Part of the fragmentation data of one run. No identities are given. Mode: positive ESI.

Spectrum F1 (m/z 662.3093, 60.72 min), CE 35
tall, above 30% of base peak | 533.1661 587.3409
medium, 10-30% | 644.2263 515.3193 387.2229
short, below 10% | 539.2338 630.3197 331.1810 305.1765 629.5997 538.2230 458.0955 289.0521 257.1204 389.4052 327.0771 401.9827 413.3271 562.1926 509.3364 612.0517 618.3506

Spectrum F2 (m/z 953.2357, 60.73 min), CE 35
tall, above 30% of base peak | 395.2354 819.7115
medium, 10-30% | 607.1750 789.0582 754.0112 791.0231 631.2403 540.9648 379.3788 744.6214 747.0009 753.0284 391.1191 293.1608 777.3279 669.3509 705.2565 824.2639 587.1146
short, below 10% | 658.6674 687.3774 424.9714

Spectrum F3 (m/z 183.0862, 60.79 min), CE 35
tall, above 30% of base peak | 164.9724 146.9552
medium, 10-30% | 128.8862
short, below 10% | 142.0054 68.8850 110.9614 98.9661 86.9083 123.0684

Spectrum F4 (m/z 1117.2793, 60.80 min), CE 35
tall, above 30% of base peak | 1018.6543 754.8663 954.3302 490.9375 1056.9204
medium, 10-30% | 980.5183 648.8290 927.6633 865.5524 679.3810 792.1371 617.4846 803.9734 1096.0984 1071.0580 697.4770 585.1052
short, below 10% | 413.3277 449.3524 1069.2078 746.9172

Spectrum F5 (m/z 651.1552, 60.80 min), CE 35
tall, above 30% of base peak | 271.0802 272.1246 520.1000
medium, 10-30% | 519.0427
short, below 10% | 566.1201 434.0242 476.0723 634.0634 433.0206 502.2261 565.3610 489.9037 403.1899 404.0437 633.0197 474.9767 570.6772 616.0757

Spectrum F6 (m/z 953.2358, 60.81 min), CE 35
tall, above 30% of base peak | 394.7239 909.2722 395.3721 704.2015 641.0598 587.1420 682.5731 791.4202 802.4129 935.3755 635.4473
medium, 10-30% | 409.2480 777.2714 867.4473 541.1728 561.2747 472.7267 753.2194 272.9897 752.5756 705.2658 301.1492

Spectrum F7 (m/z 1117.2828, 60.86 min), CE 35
tall, above 30% of base peak | 705.8423 1019.3264 696.1439 745.6490
medium, 10-30% | 691.4456 1021.6074 649.6393 953.9966 1069.2676 706.5607 737.6666 449.1091 558.3927 853.7020 606.3458 879.6632
short, below 10% | 890.0483 1098.5686 955.4224

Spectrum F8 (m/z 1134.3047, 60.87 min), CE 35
tall, above 30% of base peak | 823.5250 971.4779 966.8097 992.7734 338.9406 1011.6892 972.4771 557.2142 1047.8749 603.2501 954.4855 999.6487
medium, 10-30% | 909.2217 825.9045 810.4470 832.2888

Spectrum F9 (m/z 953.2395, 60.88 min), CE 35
tall, above 30% of base peak | 394.9771 871.3270 625.1784 407.2629
medium, 10-30% | 802.2604 789.3996 773.5992 781.3447 565.1516 632.5468 725.1349 377.1934 299.1661 935.6597 733.0735 606.9081 705.0618 824.5311 541.3513 821.3823 667.0656 416.9293

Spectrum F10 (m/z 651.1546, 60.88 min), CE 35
tall, above 30% of base peak | 272.0752 271.0219 520.0974
medium, 10-30% | 519.0792 566.1088
short, below 10% | 434.2276 476.0856 433.1459 404.1561 403.1760 501.1654 634.3598 489.8253 608.2339 475.0561 633.4565 502.3760 564.9451 483.8820 589.9927 571.5200

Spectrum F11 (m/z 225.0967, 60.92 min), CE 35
tall, above 30% of base peak | 206.9879 208.9681
medium, 10-30% | 183.9422 207.9900 189.1285 182.9207
short, below 10% | 164.9868 197.0593 178.9915 147.0350 167.0064 181.0500 104.9002 125.1584 108.8964 134.9420 163.0768 150.9448 210.8695 193.1001 210.1035 126.1586

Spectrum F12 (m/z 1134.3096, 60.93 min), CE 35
tall, above 30% of base peak | 916.2499 937.1708 1098.5106 405.8914 1013.4501 788.5674 1090.1934 1114.4332 958.1873 540.5300 988.3423 1036.5483
medium, 10-30% | 1115.4904 935.0629

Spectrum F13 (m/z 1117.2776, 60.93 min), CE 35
tall, above 30% of base peak | 705.6429 1018.6528 859.8335 617.5503 695.6276 737.2702 535.8205 861.5819 1099.0310 648.8557 1028.0854 779.3761 707.2103
medium, 10-30% | 751.1452 591.8817 938.5565 787.6211 593.4080 616.9374 797.5826 1055.4418 598.8472

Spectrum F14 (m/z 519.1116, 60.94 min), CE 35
tall, above 30% of base peak | 271.1485
medium, 10-30% | 433.0801
short, below 10% | 475.0733 501.1363

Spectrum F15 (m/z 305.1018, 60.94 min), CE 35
tall, above 30% of base peak | 202.9925
short, below 10% | 287.1259

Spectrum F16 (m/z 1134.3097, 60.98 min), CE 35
tall, above 30% of base peak | 601.1132 1014.3252 864.2996 1036.2965 402.9890 632.1416 385.2559 1018.3951 809.3184 707.6722 914.3944
medium, 10-30% | 969.2371

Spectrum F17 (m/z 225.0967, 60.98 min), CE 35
tall, above 30% of base peak | 206.9906 208.8250
medium, 10-30% | 183.9342 189.0655 182.9545
short, below 10% | 179.0360 146.9953 165.1160 104.9550 197.1644 210.8614 151.0963 167.0391 137.0242 123.0077 127.0498 216.2111 169.1311 201.9219 118.9624 161.0648 181.0933

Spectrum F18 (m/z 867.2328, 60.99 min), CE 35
tall, above 30% of base peak | 849.2996 781.6725 800.2151 607.7502 657.3310 702.3122 820.8848 555.3129 395.1292 737.8275 733.3730 709.2324 434.0193 553.3683
medium, 10-30% | 831.4490 464.8893 687.0847 529.4414 633.3191 271.0339 750.2112 691.5368

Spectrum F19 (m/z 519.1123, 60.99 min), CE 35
tall, above 30% of base peak | 271.0698
medium, 10-30% | 433.1006
short, below 10% | 501.0485 475.1181

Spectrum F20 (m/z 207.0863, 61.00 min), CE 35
tall, above 30% of base peak | 188.9677 151.0131 133.0449 128.8670
medium, 10-30% | 144.9709 146.8688 176.0720 88.8802
short, below 10% | 179.0881 111.0457 161.0505 68.9970 177.1028 191.0216 175.1448 164.9908 149.1004 191.9644 82.9863 163.1163 106.9360 100.8747

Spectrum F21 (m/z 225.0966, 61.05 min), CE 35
tall, above 30% of base peak | 207.0352 209.1112
medium, 10-30% | 183.9919 208.1749 189.0638 197.1116 165.0983 183.0293
short, below 10% | 179.1626 147.0446 105.0136 169.0535 180.9194 216.1308 152.8288 162.9588 150.9284 137.0677 168.1486 100.0955 167.0020 211.0808

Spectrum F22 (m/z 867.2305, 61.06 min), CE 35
tall, above 30% of base peak | 271.1313 849.5173 781.4412 707.4765 691.3270 705.2740 831.1144 313.2188 749.4714 776.9123 418.4984 519.2053 317.2089 303.2274 511.2262 659.3059 311.8646
medium, 10-30% | 732.4413 713.0823 815.6216 583.5654 848.7995

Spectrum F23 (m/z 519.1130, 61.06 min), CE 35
tall, above 30% of base peak | 271.0453
medium, 10-30% | 433.1309
short, below 10% | 475.2270 501.0800

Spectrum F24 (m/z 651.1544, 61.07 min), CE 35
tall, above 30% of base peak | 271.1013 204.9487 520.2484 287.0845 272.0848 521.1766 367.0899 273.1135 329.1143
medium, 10-30% | 519.1719 635.1805 567.2737
short, below 10% | 476.9654 617.5441 566.3979 634.1179 475.1550 395.2138 434.1537 365.1063 435.1565 433.0002

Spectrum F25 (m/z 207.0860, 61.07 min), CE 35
tall, above 30% of base peak | 189.0194 151.0600 132.9552 128.9780
medium, 10-30% | 146.8805 145.0475 176.0879 88.9539
short, below 10% | 110.9811 179.0419 177.1045 68.9582 165.0473 161.1053 175.1535 192.0222 82.9149 99.0621 123.0844 166.0050 190.9462 149.0493

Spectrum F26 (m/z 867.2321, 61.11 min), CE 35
tall, above 30% of base peak | 627.2858 849.2304 693.4315 271.1744 691.3675 716.8632 519.1713 734.8488 473.4378 493.7015 631.0632
medium, 10-30% | 424.8265 599.4874 509.2404 839.3449 813.3327 548.6486 769.4897 705.1105 505.2440 276.2564 661.5394

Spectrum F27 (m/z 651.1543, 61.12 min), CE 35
tall, above 30% of base peak | 205.1190 271.0836 287.1509 521.1315 272.0636 366.9385 520.0861 273.0731
medium, 10-30% | 329.0757 519.1354 634.7212
short, below 10% | 567.0616 635.3934 565.6543 395.2410 348.8942 434.9789 366.2280 608.3638 490.6532 405.2730 491.3214

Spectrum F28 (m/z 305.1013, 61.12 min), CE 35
tall, above 30% of base peak | 202.9715
short, below 10% | 287.1539

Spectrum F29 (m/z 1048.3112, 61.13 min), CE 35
tall, above 30% of base peak | 1030.3615 916.6519 1029.1158 986.9508 900.3300 873.3583 561.3851
medium, 10-30% | 845.4460 666.6271 1004.0012 885.2413 518.8596

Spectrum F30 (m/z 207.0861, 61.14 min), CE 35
tall, above 30% of base peak | 189.0783 151.0002 133.0610
medium, 10-30% | 128.9734 146.8960 145.0273 88.9473 176.0094
short, below 10% | 111.0441 179.1192 177.1106 69.0055 160.9861 192.1229 165.0545 175.0360 171.1126 86.9719 83.0111 191.0825 149.1151 99.0196

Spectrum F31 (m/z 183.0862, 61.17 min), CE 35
tall, above 30% of base peak | 164.9322 146.9524
medium, 10-30% | 128.9354
short, below 10% | 141.9924 98.9559 111.0407 122.9409

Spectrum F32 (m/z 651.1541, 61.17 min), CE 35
tall, above 30% of base peak | 271.0197 272.1474 521.1533 287.1207 367.0573 204.9364 273.1523 520.0711 635.1451
medium, 10-30% | 518.9471 329.1002
short, below 10% | 433.2392 395.1580 566.5772 413.1653 434.2322 634.1246 348.9827 232.9781 599.3162 435.0356 243.1202

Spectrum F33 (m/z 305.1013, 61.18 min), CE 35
tall, above 30% of base peak | 203.0217
short, below 10% | 287.2141

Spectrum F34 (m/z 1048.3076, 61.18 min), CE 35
tall, above 30% of base peak | 665.5431 493.2520 949.9630 519.0433 927.5796 1011.3055 1018.1809 621.3351 1029.3164
medium, 10-30% | 881.6355 875.9329 756.0714 564.2838 394.2387

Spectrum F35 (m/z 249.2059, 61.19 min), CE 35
tall, above 30% of base peak | 173.0194
medium, 10-30% | 114.9593 231.1124 116.8858 175.0268
short, below 10% | 100.9967 203.1958 232.1508 189.2185 207.0461 133.0564 221.1144 213.0029 193.1366 97.0158 149.0705 94.8809 171.1979

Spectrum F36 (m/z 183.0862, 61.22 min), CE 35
tall, above 30% of base peak | 164.9892 147.0510
medium, 10-30% | 128.9360
short, below 10% | 141.9572 68.9920 110.9137 98.9911 123.0731

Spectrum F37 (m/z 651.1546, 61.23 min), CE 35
tall, above 30% of base peak | 271.0535 519.0952
short, below 10% | 433.1362 565.1789 475.1373 403.0568 633.3000 501.1298

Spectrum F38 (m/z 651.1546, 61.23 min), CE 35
tall, above 30% of base peak | 271.0502 520.2188 272.0590 519.2292
short, below 10% | 434.0303 565.9536 476.2155 634.1322 608.0406 404.1437 564.9730 314.0141 502.1666 432.8953 629.5132 617.1562

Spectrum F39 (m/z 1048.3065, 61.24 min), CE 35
tall, above 30% of base peak | 900.3976 751.1979 885.5804 723.4185 1028.9448
medium, 10-30% | 810.0662 853.5623 684.2573 756.4999 910.8840 1004.2949
short, below 10% | 962.5308

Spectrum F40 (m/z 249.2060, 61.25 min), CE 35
tall, above 30% of base peak | 173.0064 231.0373
medium, 10-30% | 114.9364 116.9913
short, below 10% | 174.9142 100.8549 207.1627 203.0834 193.1257 191.0852 232.1376 221.0931 189.0712 146.9585 137.1349 108.9636

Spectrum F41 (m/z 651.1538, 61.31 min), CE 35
tall, above 30% of base peak | 271.0369 519.1027
short, below 10% | 433.1346 565.0046 475.1194 403.0771 313.2116 501.2047 633.1808

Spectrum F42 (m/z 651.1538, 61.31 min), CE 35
tall, above 30% of base peak | 271.0467 520.1320 272.0865
medium, 10-30% | 519.0519
short, below 10% | 566.2193 434.2277 433.0522 475.3019 476.2111 565.4880 404.2048 634.1805 608.2449 313.1577 633.4848 502.1386 379.1534

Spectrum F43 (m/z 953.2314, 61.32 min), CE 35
tall, above 30% of base peak | 934.3938 395.3428
medium, 10-30% | 919.3845 791.4274 559.0272 432.1712 771.2249 923.7063 691.4293 605.0904 620.8909 860.8940 726.5921 707.4406 670.1177 790.7739 788.8652 697.6196 551.5517 909.2732 917.4420 705.0404

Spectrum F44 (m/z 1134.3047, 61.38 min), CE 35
tall, above 30% of base peak | 1115.3699 1098.6436 855.4614 790.4811 664.4753
medium, 10-30% | 951.9272 774.2375 457.1311

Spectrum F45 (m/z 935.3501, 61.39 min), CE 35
tall, above 30% of base peak | 519.1326 271.1319
medium, 10-30% | 917.1909
short, below 10% | 687.2642 669.2769 433.1750 899.2687 313.2219 501.0775 475.3346 561.0620 891.5601 543.0556 651.4584 349.2171

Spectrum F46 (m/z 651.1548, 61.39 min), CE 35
tall, above 30% of base peak | 272.1077 520.2006 271.0594
medium, 10-30% | 519.1253
short, below 10% | 566.1837 434.1552 476.1899 433.0400 404.2803 565.1476 608.2816 634.1752 314.1100 633.2433 502.3167 475.1555 403.0602 385.3201 500.9833 616.4378

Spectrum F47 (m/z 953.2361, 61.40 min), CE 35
tall, above 30% of base peak | 395.1119 904.0053 935.4340 607.1608 691.3411 409.1424 697.3310 401.1066 909.5213 705.4037
medium, 10-30% | 700.3071 867.0231 923.3321 593.1996 757.1832 824.4565 624.7112 383.1740 345.0019 629.5914 377.0627 610.3830

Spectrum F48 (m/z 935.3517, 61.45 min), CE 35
tall, above 30% of base peak | 519.1400 271.1503
medium, 10-30% | 917.3172
short, below 10% | 687.1656 433.0874 669.3749 475.1097 313.0929 899.2029 349.2143 501.0905 561.2545

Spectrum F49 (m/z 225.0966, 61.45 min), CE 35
tall, above 30% of base peak | 206.9544 209.0159
medium, 10-30% | 183.9624 189.0611 178.8710
short, below 10% | 208.1633 165.0768 180.9959 105.0117 183.2129 197.2101 163.0402 137.0994 147.0106 153.0356 166.9834 96.8622 194.8905 169.0800 192.9160 93.0296 109.1179

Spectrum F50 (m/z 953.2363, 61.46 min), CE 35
tall, above 30% of base peak | 395.1373 934.9902
medium, 10-30% | 866.9114 789.2892 691.3367 519.1476 738.3525 573.2540
short, below 10% | 917.4154 631.3334 495.0783 871.7598 611.2279 686.7751 909.2352 752.9332 700.4703 356.2636 687.3792 911.4925 419.2841 541.1879

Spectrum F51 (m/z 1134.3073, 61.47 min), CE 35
tall, above 30% of base peak | 811.5798 692.4705 963.4655 935.2263 434.1951 1116.1223 841.8739

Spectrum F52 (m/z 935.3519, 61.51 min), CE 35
tall, above 30% of base peak | 519.0417 271.0964
medium, 10-30% | 917.2083
short, below 10% | 687.3407 669.3472 433.1191 313.1974 399.2282 651.4454 501.1426 543.2783 337.1836 363.0931 474.7839 348.9384 629.3590 366.9800

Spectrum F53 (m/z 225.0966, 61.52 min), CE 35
tall, above 30% of base peak | 207.0158 209.1203
medium, 10-30% | 183.9305 179.0840 182.8934 189.0472 197.1888
short, below 10% | 165.1397 146.9302 108.9298 105.0235 192.7934 137.0702 151.1579 133.0612 211.0288 181.0986 127.1290 169.0405 100.1099 94.8604 201.8061

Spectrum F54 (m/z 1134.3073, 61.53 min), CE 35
tall, above 30% of base peak | 771.7860 1023.9091 752.2616 321.0786 927.4786 1018.4546 1090.1029 837.2111
medium, 10-30% | 953.3134 546.4692 600.0934 1100.3597

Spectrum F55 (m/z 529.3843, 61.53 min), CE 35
tall, above 30% of base peak | 482.3928 342.2939
short, below 10% | 484.4448 511.3306 464.4014

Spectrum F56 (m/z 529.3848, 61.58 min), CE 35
tall, above 30% of base peak | 482.3446 342.3480
short, below 10% | 484.3892 382.4102 297.1976 464.4615

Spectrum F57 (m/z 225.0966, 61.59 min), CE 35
tall, above 30% of base peak | 206.9870 209.1331
medium, 10-30% | 183.9613 189.0343 197.0599 179.0800 208.0796 183.0129
short, below 10% | 165.0153 147.0437 105.0442 181.0439 169.0883 155.1005 151.0945 97.0393 163.0557 143.1044 167.0801 109.0135 193.0215 132.9947

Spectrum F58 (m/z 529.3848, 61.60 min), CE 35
tall, above 30% of base peak | 483.3221 343.2952 342.3707
short, below 10% | 485.3035 512.2712 298.0821

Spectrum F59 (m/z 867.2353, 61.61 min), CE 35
tall, above 30% of base peak | 517.7038 271.1352 639.2979 435.0622 593.3198 645.4140 359.2471 650.8211 438.9990 705.1281 839.8885 670.3438 835.7532 521.0475 777.1473 807.2277
medium, 10-30% | 561.0809 823.4493 438.2426 733.1824 685.4877 849.2884

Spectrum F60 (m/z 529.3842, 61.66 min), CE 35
tall, above 30% of base peak | 482.4324 342.3439
short, below 10% | 484.4466 511.3568 464.4246

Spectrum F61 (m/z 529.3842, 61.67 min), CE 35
tall, above 30% of base peak | 483.3433 343.4019 342.2670
short, below 10% | 485.4521 512.3559

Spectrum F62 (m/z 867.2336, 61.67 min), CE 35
tall, above 30% of base peak | 849.3178 597.0185 271.1168 354.3655
medium, 10-30% | 647.3207 501.2520 305.1183 623.2091 337.2717 806.2173 848.6943 641.3852 313.3365 549.0530 820.4584 810.2742 813.4647 571.6349 687.4235 346.0235 786.8519 522.4064

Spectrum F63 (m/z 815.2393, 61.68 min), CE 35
tall, above 30% of base peak | 651.1696
medium, 10-30% | 797.0762
short, below 10% | 270.9862 519.2653 435.3304 683.5806 475.1204 301.0890 771.5612 682.8262 325.8990 417.1854 734.3263 753.2167 531.0797

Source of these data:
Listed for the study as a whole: Petroselinum crispum, blank sample
Mass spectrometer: LTQ-FT (Thermo Fisher Scientific)
Run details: cultivar: Paramount; organism: Petroselinum crispum; tissue: shoot
Title: LC-MS analysis of parsley
